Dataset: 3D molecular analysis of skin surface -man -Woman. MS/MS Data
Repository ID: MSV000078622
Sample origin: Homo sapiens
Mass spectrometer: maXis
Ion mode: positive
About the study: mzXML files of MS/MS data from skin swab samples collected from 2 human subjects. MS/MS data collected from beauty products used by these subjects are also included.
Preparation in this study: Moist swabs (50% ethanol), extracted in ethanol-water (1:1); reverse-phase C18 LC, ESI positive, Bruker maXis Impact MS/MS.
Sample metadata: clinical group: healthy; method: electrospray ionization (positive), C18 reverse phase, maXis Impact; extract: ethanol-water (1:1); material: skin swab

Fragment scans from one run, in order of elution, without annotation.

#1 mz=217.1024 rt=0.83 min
[
144.076:28
176.937:29
187.152:9
217.106:100
]

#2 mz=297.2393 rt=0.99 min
[
82.928:37
117.101:8
137.057:31
139.110:24
173.172:3
183.117:25
190.049:11
212.999:33
226.964:16
239.236:11
241.244:27
249.154:28
250.998:8
253.144:31
257.247:100
258.254:65
275.261:31
275.294:16
]

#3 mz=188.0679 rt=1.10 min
[
118.063:39
119.977:36
130.965:40
134.940:44
135.855:5
141.968:45
144.079:37
146.058:100
163.965:33
179.035:33
]

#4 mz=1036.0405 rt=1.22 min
[
183.101:43
354.015:5
409.177:30
464.420:5
509.119:4
722.968:20
734.935:28
739.777:14
811.792:27
838.802:10
874.304:30
898.164:25
908.297:28
921.983:17
943.806:17
943.985:100
944.936:32
944.952:24
945.023:21
946.009:14
970.549:24
984.388:4
1028.905:31
]

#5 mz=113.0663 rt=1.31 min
[
75.526:71
89.161:73
96.083:100
]

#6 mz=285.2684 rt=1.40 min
[
103.077:92
104.082:69
111.083:75
111.117:66
117.095:77
135.118:67
139.089:70
143.103:90
153.125:100
163.118:74
163.156:87
172.920:95
181.196:82
189.989:66
191.187:64
192.971:88
212.004:62
215.061:64
221.151:61
226.936:88
234.945:61
245.963:62
247.229:69
248.241:64
248.937:70
252.176:90
261.039:66
261.248:87
]

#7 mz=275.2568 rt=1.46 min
[
145.120:50
187.980:40
193.918:44
201.036:45
219.111:41
257.243:100
258.246:45
]

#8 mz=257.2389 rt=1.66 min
[
131.102:100
173.148:80
187.165:78
195.908:62
205.180:90
215.017:66
219.220:60
239.150:64
245.112:76
]

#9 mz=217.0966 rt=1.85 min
[
99.119:68
163.999:100
173.990:79
175.081:75
200.019:68
201.189:81
215.032:98
215.096:85
215.119:77
]

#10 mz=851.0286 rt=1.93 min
[
202.787:19
338.355:14
338.868:5
481.102:25
526.081:45
555.858:27
593.494:31
611.536:21
615.771:21
647.720:4
785.921:26
797.890:11
802.146:21
808.001:100
808.983:25
811.010:26
851.029:31
]

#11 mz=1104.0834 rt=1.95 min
[
183.098:100
184.106:16
315.981:16
509.524:24
521.154:34
686.096:27
693.341:16
722.920:24
737.057:25
810.794:26
833.111:19
864.591:16
880.660:29
901.759:22
921.983:16
933.519:15
933.915:16
943.929:17
943.998:24
945.013:17
946.027:18
952.055:12
1004.763:19
1017.014:34
1045.159:28
1062.968:18
1063.935:19
1082.983:14
]

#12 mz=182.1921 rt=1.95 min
[
96.969:53
97.104:42
97.965:47
114.962:43
116.968:66
117.958:54
125.991:44
130.963:46
131.976:45
139.966:30
141.956:100
142.025:18
142.966:38
155.924:5
159.970:49
167.010:35
]
